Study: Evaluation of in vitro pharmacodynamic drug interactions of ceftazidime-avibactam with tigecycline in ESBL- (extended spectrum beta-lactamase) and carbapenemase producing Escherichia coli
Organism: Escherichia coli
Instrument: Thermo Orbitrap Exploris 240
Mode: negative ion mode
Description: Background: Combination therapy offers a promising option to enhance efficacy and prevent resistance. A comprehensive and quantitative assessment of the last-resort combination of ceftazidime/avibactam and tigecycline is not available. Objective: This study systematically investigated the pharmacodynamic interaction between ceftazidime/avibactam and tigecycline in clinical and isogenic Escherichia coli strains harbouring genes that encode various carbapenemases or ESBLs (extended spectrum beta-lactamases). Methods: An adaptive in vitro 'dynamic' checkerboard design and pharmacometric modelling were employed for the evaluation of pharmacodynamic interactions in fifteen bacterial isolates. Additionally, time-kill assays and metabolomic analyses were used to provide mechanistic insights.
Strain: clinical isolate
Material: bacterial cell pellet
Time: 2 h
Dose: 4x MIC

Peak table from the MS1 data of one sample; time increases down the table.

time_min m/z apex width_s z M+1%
7.73 159.9057 7.9e5 11 1 8
7.73 194.9060 2.7e5 13 - -
7.73 181.9529 8.6e4 9 - -
7.74 179.9557 1.5e5 11 - -
7.74 174.8396 1.3e5 13 - -
7.76 60.0181 8.9e4 13 - -
7.77 275.9818 8.5e4 4 - -
7.78 158.9393 1.0e5 18 - -
7.80 128.8923 2.1e6 8 - -
7.80 130.8894 2.0e6 18 - -
7.80 276.9780 2.7e5 7 - -
7.83 89.0245 1.1e6 3 - -
7.84 128.0355 1.3e6 7 1 5
7.85 133.0522 2.1e5 6 - -
7.86 131.0351 3.6e5 7 1 6
7.86 201.1134 1.2e5 9 - -
7.87 145.0508 3.6e5 9 - -
7.87 173.0820 3.2e5 9 1 8
7.87 159.0665 1.8e5 9 - -
7.88 83.0252 7.6e5 23 - -
7.88 133.0522 1.9e5 7 - -
7.88 72.9432 1.0e5 9 - -
7.88 215.1290 1.0e5 8 - -
7.89 187.0977 3.8e5 8 1 11
7.89 162.9826 1.4e5 14 - -
7.89 70.9461 1.3e5 10 - -
7.89 112.9994 1.2e5 14 - -
7.90 88.0041 1.8e5 11 - -
7.90 197.9581 1.6e5 13 - -
7.91 112.9857 6.8e5 15 - -
7.91 198.9545 6.8e5 13 - -
7.91 75.0088 5.7e5 7 1 4
7.91 276.9317 3.0e5 13 - -
7.91 116.0355 2.2e5 11 - -
7.91 234.9312 8.9e4 14 - -
7.92 172.8323 3.1e5 7 - -
7.92 98.0248 1.2e5 19 - -
7.92 257.9249 1.2e5 13 - -
7.92 68.9958 1.0e5 13 - -
7.93 89.0245 1.5e6 6 1 4
7.93 252.9417 2.5e5 14 - -
7.93 254.9387 1.1e5 14 - -
7.93 252.9786 8.9e4 7 - -
7.94 330.9191 6.1e5 13 1 26
7.94 141.0171 5.0e5 3 - -
7.94 258.9211 3.4e5 13 - -
7.94 275.9354 9.3e4 13 - -
7.95 312.9085 4.8e5 7 1 25
7.95 176.9812 2.3e5 12 - -
7.95 250.9817 2.2e5 5 - -
7.95 329.9228 1.8e5 8 - -
7.95 336.8987 1.0e5 9 - -
7.95 185.0506 8.8e4 7 - -
7.96 134.8948 1.7e6 4 - -
7.96 128.8923 1.7e6 9 - -
7.96 208.9347 1.5e6 4 - -
7.96 166.8351 9.8e5 5 - -
7.96 210.9317 6.0e5 5 - -
7.96 183.9307 3.5e5 3 1 19
7.96 276.9780 3.2e5 6 1 18
7.96 286.9121 2.7e5 7 - -
7.96 87.0088 2.5e5 23 - -
7.96 300.9682 1.6e5 6 - -
7.96 209.9344 1.4e5 4 - -
7.96 275.9817 1.3e5 4 - -
7.96 311.9122 1.1e5 9 - -
7.96 178.9785 1.0e5 9 - -
7.96 180.8597 9.6e4 7 - -
7.97 60.0173 2.0e6 2 - -
7.97 89.0245 1.6e6 4 - -
7.97 167.8346 8.2e5 6 1 11
7.97 159.9056 7.6e5 4 1 10
7.97 135.8949 1.8e5 6 - -
7.97 179.9557 1.5e5 4 - -
7.97 115.0402 1.4e5 56 - -
7.97 61.9878 1.3e5 6 - -
7.97 171.1029 1.2e5 54 - -
7.97 288.9090 1.2e5 6 - -
7.97 146.0460 1.1e5 6 - -
7.98 136.8633 8.3e5 6 - -
7.98 134.8663 8.2e5 8 - -
7.98 166.8368 5.9e5 6 - -
7.98 156.9908 5.4e5 4 - -
7.98 136.8918 4.9e5 7 - -
7.98 194.9060 3.6e5 4 - -
7.98 138.8603 1.5e5 7 - -
7.98 187.0726 1.4e5 3 - -
7.98 101.0245 1.2e5 57 - -
7.98 132.9003 1.0e5 5 - -
7.98 164.0720 8.6e4 7 - -
7.98 213.8799 8.4e4 4 - -
7.99 134.8948 1.6e6 4 - -
7.99 174.8272 1.3e6 5 1 21
7.99 167.8369 3.5e5 4 - -
7.99 186.9248 3.2e5 4 - -
7.99 189.8616 2.6e5 3 - -
7.99 178.8233 1.7e5 5 - -
7.99 206.9746 1.6e5 3 - -
7.99 192.9587 1.4e5 9 - -
7.99 119.9472 1.4e5 4 - -
7.99 191.8586 1.3e5 3 - -
7.99 318.7204 9.5e4 3 - -
7.99 216.9253 8.6e4 8 - -
7.99 316.7230 8.6e4 3 - -
8.00 61.0182 2.0e6 3 - -
8.00 153.8688 7.6e5 4 - -
8.00 201.8022 7.4e5 4 - -
8.00 108.9021 5.9e5 8 - -
8.00 223.7985 5.0e5 3 - -
8.00 155.8658 4.9e5 4 - -
8.00 193.8158 3.8e5 3 - -
8.00 110.8991 3.7e5 8 - -
8.00 221.8007 3.6e5 3 - -
8.00 169.8339 2.8e5 4 - -
8.00 225.7961 2.7e5 2 - -
8.00 256.8221 1.8e5 3 - -
8.00 171.8321 1.3e5 4 - -
8.00 332.6971 1.3e5 4 - -
8.00 334.6944 1.2e5 2 - -
8.00 146.9662 1.1e5 3 - -
8.00 258.7644 9.8e4 2 - -
8.00 157.8629 8.4e4 4 - -
8.01 83.0252 8.5e5 9 1 5
8.01 123.9022 5.0e5 6 - -
8.01 155.0020 3.0e5 7 - -
8.01 116.9726 2.1e5 8 - -
8.01 125.9005 1.8e5 6 - -
8.01 125.8992 1.3e5 4 - -
8.01 116.0718 9.3e4 36 - -
8.01 105.9896 9.3e4 6 - -
8.02 117.0197 5.2e5 4 - -
8.02 102.0562 3.8e5 7 - -
8.02 242.9666 1.7e5 46 - -
8.04 221.0308 3.4e5 2 - -
8.04 235.9738 2.6e5 50 - -
8.04 119.0171 2.0e5 4 - -
8.04 134.0474 8.4e4 49 - -
8.05 240.9698 3.0e5 44 - -
8.05 244.9654 1.3e5 42 - -
8.05 402.8336 1.1e5 3 - -
8.05 304.8562 9.6e4 4 - -
8.05 404.8310 9.1e4 4 - -
8.06 61.0181 2.0e6 2 - -
8.06 61.9884 1.4e6 9 - -
8.06 232.9756 1.0e5 50 - -
8.07 156.9860 5.6e5 3 - -
8.07 156.9647 3.6e5 4 - -
8.07 159.9654 1.8e5 19 - -
8.07 118.9309 1.5e5 9 - -
8.07 156.9830 1.4e5 6 - -
8.07 314.8851 1.2e5 8 - -
8.08 328.9007 8.7e5 7 - -
8.08 330.8982 4.5e5 7 1 8
8.08 494.9567 1.8e5 9 - -
8.08 412.8623 1.4e5 7 - -
8.08 722.8058 1.2e5 6 1 25
8.08 338.9693 1.1e5 9 - -
8.09 426.8779 9.2e5 7 1 9
8.09 524.8546 4.8e5 8 1 13
8.09 622.8312 3.3e5 6 1 14
8.09 532.9250 3.1e5 8 1 16
8.09 552.8946 2.2e5 5 - -
8.09 128.9597 1.7e5 9 - -
8.09 230.9235 1.6e5 8 - -
8.09 720.8076 1.5e5 6 - -
8.09 430.8733 1.3e5 7 - -
8.09 496.9547 1.1e5 4 - -
8.09 748.8495 9.7e4 5 - -
8.09 412.9575 9.4e4 12 - -
8.09 314.9802 8.9e4 17 - -
8.09 528.8499 8.7e4 7 - -
8.09 626.8270 8.6e4 6 - -
8.10 646.8756 1.8e6 6 1 17
8.10 436.9067 1.7e6 6 1 10
8.10 534.8834 9.1e5 6 1 11
8.10 434.9484 6.1e5 9 1 12
8.10 336.9714 5.3e5 11 - -
8.10 632.8600 5.1e5 6 1 21
8.10 240.9524 4.8e5 7 - -
8.10 842.8290 2.2e5 4 1 26
8.10 396.9800 2.0e5 11 - -
8.10 650.8715 1.2e5 6 - -
8.10 510.8388 1.1e5 6 - -
8.10 414.8599 9.1e4 6 - -
8.10 618.8442 9.1e4 7 - -
8.10 60.9894 8.8e4 4 - -
8.11 338.9296 1.9e6 6 1 8
8.11 744.8526 5.9e5 6 1 21
8.11 454.9180 2.8e5 6 1 19
8.11 356.9416 2.2e5 6 - -
8.11 730.8371 2.1e5 5 1 22
8.11 520.8678 9.1e4 6 - -
8.11 242.9504 8.6e4 7 - -
8.12 630.9016 1.6e5 7 - -
8.12 422.8912 1.4e5 6 - -
8.12 324.9139 9.8e4 8 - -
8.12 828.8136 9.7e4 5 - -
8.13 420.9328 1.2e5 11 - -
8.13 156.9977 1.2e5 8 - -
8.13 453.8969 9.0e4 8 - -
8.13 408.9119 8.9e4 7 - -
8.14 299.0026 3.0e5 14 - -
8.14 238.9941 2.6e5 11 1 9
8.15 61.0181 2.0e6 7 - -
8.15 156.9876 3.4e5 5 - -
8.15 157.0185 3.1e5 4 - -
8.16 322.9555 9.9e4 9 - -
8.17 61.0182 2.0e6 3 - -
8.18 352.2135 1.3e5 12 - -
8.20 89.0245 1.0e6 5 - -
8.20 61.9884 9.3e5 3 - -
8.20 221.0308 3.8e5 6 1 7
8.20 585.3433 1.9e5 14 1 41
8.20 179.0383 1.5e5 21 - -
8.22 132.8680 5.4e5 4 - -
8.24 136.8633 1.4e5 4 - -
8.25 61.0181 2.0e6 7 - -
8.25 61.9884 1.2e6 3 - -
8.27 61.0182 1.8e6 3 - -
8.27 127.0014 4.0e5 16 - -
8.27 234.9760 2.7e5 50 - -
8.27 203.0233 1.9e5 52 1 11
8.27 187.0100 9.1e4 44 1 17
8.30 89.0245 1.0e6 3 - -
8.30 136.8633 2.6e5 3 - -
8.31 61.9884 1.6e6 3 - -
8.32 123.9022 5.7e5 9 - -
8.33 61.9884 1.6e6 2 - -
8.33 201.0257 1.4e6 52 1 6
8.33 236.9714 1.1e5 51 - -
8.34 217.0032 6.8e5 42 - -
8.35 61.0181 1.8e6 3 - -
8.37 61.0182 1.9e6 2 - -
8.38 89.0245 1.0e6 6 - -
8.38 136.8634 3.4e5 5 - -
8.39 182.9218 1.6e5 21 - -
8.40 202.0265 1.5e5 51 - -
8.41 162.9401 5.2e5 15 - -
8.41 65.0146 1.4e5 52 - -
8.42 223.7985 6.5e5 21 - -
8.42 136.8634 3.9e5 2 - -
8.43 123.9022 6.0e5 11 - -
8.43 85.9997 9.3e4 36 - -
8.44 61.0182 1.9e6 5 - -
8.46 180.9238 4.4e5 15 1 4
8.46 155.8744 1.1e5 24 - -
8.47 132.8680 1.6e6 11 - -
8.47 73.0296 2.8e5 15 - -
8.50 225.7960 3.1e5 22 - -
8.51 221.8007 5.0e5 22 - -
8.52 136.8634 4.2e5 11 - -
8.52 127.0014 3.1e5 11 - -
8.55 179.0383 1.0e5 3 - -
8.56 61.0182 1.9e6 11 - -
8.60 89.0245 8.9e5 4 - -
8.60 250.9817 8.9e4 21 - -
8.61 155.0020 2.4e5 30 - -
8.62 132.8680 1.7e6 8 - -
8.62 170.8335 6.9e5 3 - -
8.62 73.0296 2.8e5 9 - -
8.62 179.0383 1.0e5 4 - -
8.63 123.9022 6.9e5 8 - -
8.65 136.8634 4.8e5 3 - -
8.66 61.0182 1.8e6 3 - -
8.66 125.8993 1.7e5 37 - -
8.67 123.9022 6.4e5 8 - -
8.68 134.8663 3.7e5 32 - -
8.69 136.8634 5.1e5 7 - -
8.69 125.9004 2.7e5 36 - -
8.69 127.0016 2.4e5 4 - -
8.70 132.8680 2.0e6 7 - -
8.70 61.0182 1.8e6 6 - -
8.70 134.8652 9.4e5 31 - -
8.70 127.8975 1.0e5 31 - -
8.70 138.8603 8.8e4 30 - -
8.71 89.0245 8.4e5 12 - -
8.72 170.8334 1.8e6 6 1 6
8.72 167.8368 8.8e4 4 - -
8.73 134.8948 3.7e5 4 - -
8.74 168.8364 1.4e6 8 - -
8.74 174.8292 4.1e5 8 - -
8.74 174.8274 1.6e5 8 - -
8.74 176.8263 1.3e5 5 - -
8.74 136.8918 1.1e5 6 - -
8.74 197.8524 1.1e5 8 - -
8.74 169.8339 1.1e5 4 - -
8.75 208.9348 1.2e5 15 - -
8.75 194.9060 8.9e4 9 - -
8.76 116.9287 1.1e5 13 - -
8.77 119.9471 2.3e5 14 - -
8.77 121.9442 8.4e4 14 - -
8.78 180.9238 3.4e5 3 - -
8.78 182.9218 1.2e5 3 - -
8.79 244.0552 2.2e5 2 - -
8.81 221.0308 9.4e5 2 - -
8.81 159.0777 9.0e5 4 - -
8.81 585.3431 2.2e5 2 - -
8.81 85.0296 1.6e5 2 - -
8.81 352.2134 1.6e5 2 - -
8.81 156.9124 1.3e5 2 - -
8.82 403.0006 1.0e6 4 - -
8.82 241.0807 6.7e5 3 - -
8.82 323.0839 2.2e5 2 - -
8.82 470.9877 2.1e5 3 - -
8.82 388.9848 1.6e5 3 - -
8.82 263.0126 1.2e5 2 - -
8.82 381.0096 1.1e5 2 - -
8.83 485.0034 9.7e5 6 - -
8.83 61.2263 9.0e5 3 - -
8.83 320.9970 6.5e5 4 - -
8.83 196.9944 4.0e5 4 - -
8.83 345.0157 1.7e5 2 - -
8.84 280.9786 1.6e6 4 - -
8.84 567.0060 1.1e6 4 - -
8.84 118.9696 1.0e6 4 - -
8.84 141.0115 9.8e5 4 - -
8.84 649.0088 6.4e5 19 - -
8.84 364.9794 6.3e5 6 - -
8.84 446.9822 6.3e5 7 - -
8.84 283.0287 5.4e5 28 - -
8.84 365.0321 4.9e5 22 - -
8.84 447.0351 4.7e5 18 - -
8.84 282.9757 4.6e5 4 - -
8.84 198.9756 2.9e5 8 - -
8.84 427.0191 1.9e5 2 - -
8.84 430.9693 1.8e5 2 - -
8.84 348.9668 1.6e5 4 - -
8.85 362.9824 1.7e6 9 - -
8.85 444.9851 1.6e6 6 - -
8.85 702.0257 7.5e5 11 - -
8.85 358.9953 7.2e5 8 - -
8.85 608.9909 6.8e5 6 - -
8.85 276.9918 6.2e5 11 - -
8.85 440.9984 6.2e5 13 - -
8.85 523.0010 5.9e5 11 - -
8.85 831.5363 4.5e5 7 2 73
8.85 687.0066 3.5e5 5 - -
8.85 528.9848 2.5e5 4 - -
8.85 826.0181 2.0e5 6 - -
8.86 526.9880 1.1e6 10 - -
8.86 797.5427 1.0e6 7 - -
8.86 112.9857 5.4e5 22 - -
8.86 690.9934 3.6e5 13 - -
8.86 117.2583 2.7e5 5 - -
8.87 783.0252 1.3e6 12 - -
8.87 70.3380 1.2e6 10 - -
8.87 79.4495 5.5e5 9 - -
8.87 472.0375 4.8e5 11 - -
8.87 731.0118 4.0e5 18 - -
8.87 155.0327 2.0e5 13 - -
8.88 756.0395 9.9e5 9 - -
8.88 831.0351 9.1e5 12 - -
8.88 872.0362 8.4e5 7 2 53
8.88 96.7575 4.6e5 7 - -
8.88 76.2565 4.1e5 10 - -
8.88 809.0215 2.6e5 14 - -
8.88 401.0421 2.4e5 6 - -
8.88 137.7594 2.1e5 7 - -
8.88 88.5610 1.7e5 3 - -
8.89 374.0145 1.5e6 13 1 35
8.89 879.5456 1.1e6 7 2 106
8.89 790.0332 7.5e5 4 2 50
8.89 127.9967 1.5e5 5 - -
8.90 140.9938 1.8e6 6 - -
8.90 717.0429 1.6e6 11 1 14
8.90 387.0102 1.3e6 11 - -
8.90 865.0280 8.6e5 10 - -
8.90 225.0243 6.9e5 13 - -
8.90 304.9495 5.6e5 11 - -
8.90 605.0041 5.2e5 6 - -
8.90 210.0078 3.0e5 9 - -
8.91 387.0478 5.4e5 10 - -
8.91 305.0380 5.2e5 12 - -
8.91 756.5411 4.8e5 10 - -
8.91 223.0145 3.9e5 10 - -
8.91 293.0119 3.4e5 10 - -
8.91 319.0386 1.8e5 6 - -
8.92 305.0139 1.1e6 9 - -
8.92 539.0213 4.7e5 9 - -
8.92 386.9262 3.6e5 12 - -
8.92 457.0184 3.5e5 11 - -
8.92 468.8946 2.6e5 11 - -
8.92 529.0378 2.0e5 19 - -
8.93 292.0109 9.2e5 14 - -
8.93 839.0448 4.7e5 7 - -
8.93 749.0321 4.1e5 12 - -
8.93 223.0273 3.9e5 14 - -
8.93 172.9580 3.0e5 16 - -
8.93 866.0310 2.4e5 4 - -
8.94 784.0285 3.7e5 9 - -
8.95 687.0059 2.4e5 8 - -
8.96 140.9945 1.4e6 4 - -
8.96 304.9525 4.1e5 13 - -
8.96 308.0309 4.0e5 11 - -
8.96 768.0209 2.6e5 8 - -
8.96 223.0664 2.4e5 14 - -
8.96 738.9989 2.0e5 9 - -
8.97 662.0614 2.5e5 7 - -
8.97 850.0232 2.3e5 11 - -
8.98 416.0533 6.0e5 6 - -
